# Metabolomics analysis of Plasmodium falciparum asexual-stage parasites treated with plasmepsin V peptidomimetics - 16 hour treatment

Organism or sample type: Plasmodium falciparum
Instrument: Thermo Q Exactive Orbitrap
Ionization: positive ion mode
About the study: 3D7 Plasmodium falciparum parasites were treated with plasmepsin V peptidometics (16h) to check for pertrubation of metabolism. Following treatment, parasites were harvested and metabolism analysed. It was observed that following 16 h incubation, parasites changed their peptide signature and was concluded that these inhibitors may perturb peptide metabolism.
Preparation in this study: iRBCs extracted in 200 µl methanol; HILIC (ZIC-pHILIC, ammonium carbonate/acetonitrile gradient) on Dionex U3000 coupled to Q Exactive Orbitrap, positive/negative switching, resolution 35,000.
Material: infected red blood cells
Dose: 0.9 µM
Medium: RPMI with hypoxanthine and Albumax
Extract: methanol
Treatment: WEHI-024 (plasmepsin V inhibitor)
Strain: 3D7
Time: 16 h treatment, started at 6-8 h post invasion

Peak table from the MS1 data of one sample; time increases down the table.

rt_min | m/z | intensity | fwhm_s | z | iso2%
13.84 | 490.250 | 4.4e4 | 10 | - | -
13.86 | 230.113 | 4.0e5 | 18 | 1 | -
13.86 | 174.087 | 3.1e5 | 22 | 1 | -
13.86 | 258.082 | 7.2e4 | 10 | - | -
13.86 | 212.068 | 6.8e4 | 13 | - | -
13.86 | 222.112 | 6.8e4 | 22 | - | -
13.87 | 260.114 | 1.6e5 | 16 | - | -
13.87 | 212.128 | 8.7e4 | 10 | - | -
13.87 | 340.326 | 7.2e4 | 10 | - | -
13.87 | 258.154 | 6.8e4 | 10 | - | -
13.87 | 293.997 | 4.3e4 | 6 | - | -
13.89 | 549.031 | 4.4e4 | 13 | - | -
13.91 | 237.063 | 3.4e5 | 13 | 2 | -
13.91 | 261.144 | 5.8e4 | 8 | - | -
13.91 | 340.315 | 5.6e4 | 6 | - | -
13.91 | 258.146 | 4.6e4 | 11 | - | -
13.91 | 719.056 | 4.4e4 | 10 | - | -
13.91 | 193.143 | 4.3e4 | 10 | - | -
13.92 | 362.075 | 3.6e5 | 13 | 1 | -
13.92 | 112.050 | 3.3e5 | 14 | - | -
13.92 | 375.223 | 2.3e5 | 14 | - | -
13.92 | 715.061 | 1.6e5 | 13 | - | -
13.92 | 511.075 | 8.2e4 | 10 | - | -
13.92 | 212.122 | 7.4e4 | 5 | - | -
13.92 | 240.107 | 7.2e4 | 13 | - | -
13.92 | 755.923 | 5.5e4 | 7 | - | -
13.92 | 322.713 | 4.6e4 | 14 | - | -
13.94 | 223.081 | 3.7e5 | 15 | 1 | -
13.94 | 474.122 | 1.4e5 | 15 | - | -
13.95 | 717.059 | 1.3e5 | 12 | - | -
13.95 | 187.060 | 1.0e5 | 14 | - | -
13.95 | 169.049 | 5.1e4 | 10 | - | -
13.97 | 711.068 | 1.6e5 | 17 | - | -
13.97 | 730.001 | 1.2e5 | 18 | - | -
13.97 | 330.139 | 1.0e5 | 10 | - | -
13.99 | 247.092 | 3.0e5 | 13 | - | -
13.99 | 735.992 | 2.7e5 | 17 | - | -
13.99 | 713.065 | 2.1e5 | 14 | - | -
13.99 | 340.225 | 1.1e5 | 20 | - | -
13.99 | 709.070 | 9.0e4 | 13 | - | -
13.99 | 739.985 | 7.3e4 | 12 | - | -
13.99 | 97.028 | 5.5e4 | 5 | - | -
13.99 | 332.257 | 4.9e4 | 8 | - | -
14.00 | 754.923 | 2.1e5 | 21 | - | -
14.02 | 756.920 | 1.6e5 | 24 | - | -
14.02 | 777.849 | 1.4e5 | 26 | - | -
14.02 | 758.916 | 1.1e5 | 18 | - | -
14.02 | 760.913 | 6.8e4 | 10 | - | -
14.02 | 264.119 | 5.4e4 | 13 | - | -
14.03 | 731.997 | 2.1e5 | 18 | - | -
14.03 | 737.988 | 1.5e5 | 18 | - | -
14.03 | 750.927 | 1.0e5 | 12 | - | -
14.03 | 290.080 | 6.4e4 | 8 | - | -
14.03 | 771.857 | 5.5e4 | 22 | - | -
14.03 | 792.788 | 4.0e4 | 8 | - | -
14.05 | 383.115 | 3.0e5 | 13 | - | -
14.05 | 733.995 | 3.0e5 | 17 | - | -
14.05 | 752.925 | 1.8e5 | 22 | - | -
14.05 | 161.096 | 1.7e5 | 33 | - | -
14.05 | 127.039 | 1.6e5 | 20 | - | -
14.05 | 85.028 | 1.5e5 | 10 | - | -
14.05 | 773.855 | 1.4e5 | 16 | - | -
14.05 | 132.106 | 9.1e4 | 5 | - | -
14.05 | 280.050 | 7.4e4 | 9 | - | -
14.06 | 162.076 | 1.7e5 | 14 | - | -
14.06 | 800.776 | 8.7e4 | 17 | - | -
14.06 | 132.027 | 8.2e4 | 9 | - | -
14.06 | 342.266 | 8.2e4 | 8 | - | -
14.06 | 462.348 | 7.3e4 | 6 | - | -
14.08 | 412.137 | 1.9e5 | 10 | - | -
14.08 | 779.844 | 1.7e5 | 8 | - | -
14.08 | 775.852 | 1.6e5 | 25 | - | -
14.08 | 794.784 | 1.0e5 | 7 | - | -
14.08 | 821.705 | 8.6e4 | 5 | - | -
14.10 | 227.677 | 2.3e5 | 28 | - | -
14.10 | 796.781 | 1.3e5 | 12 | - | -
14.10 | 179.048 | 1.2e5 | 15 | - | -
14.10 | 188.826 | 1.1e5 | 15 | - | -
14.10 | 277.102 | 1.1e5 | 11 | - | -
14.10 | 817.708 | 1.0e5 | 14 | - | -
14.10 | 373.232 | 1.0e5 | 5 | - | -
14.10 | 199.092 | 4.2e4 | 4 | - | -
14.11 | 114.893 | 2.8e5 | 21 | - | -
14.11 | 200.102 | 2.3e5 | 11 | - | -
14.11 | 312.128 | 2.1e5 | 8 | - | -
14.11 | 258.119 | 1.9e5 | 9 | - | -
14.11 | 198.078 | 1.4e5 | 7 | - | -
14.11 | 351.069 | 9.0e4 | 5 | - | -
14.13 | 268.190 | 1.7e5 | 192 | - | -
14.13 | 233.058 | 1.5e5 | 15 | - | -
14.13 | 798.777 | 1.3e5 | 10 | - | -
14.13 | 838.640 | 1.0e5 | 8 | - | -
14.13 | 262.085 | 4.7e4 | 9 | - | -
14.14 | 262.758 | 1.5e5 | 11 | - | -
14.14 | 260.760 | 1.5e5 | 12 | - | -
14.14 | 285.240 | 1.4e5 | 19 | - | -
14.14 | 114.055 | 1.3e5 | 14 | - | -
14.14 | 186.828 | 1.2e5 | 17 | - | -
14.14 | 840.637 | 9.6e4 | 10 | - | -
14.14 | 315.058 | 5.5e4 | 9 | - | -
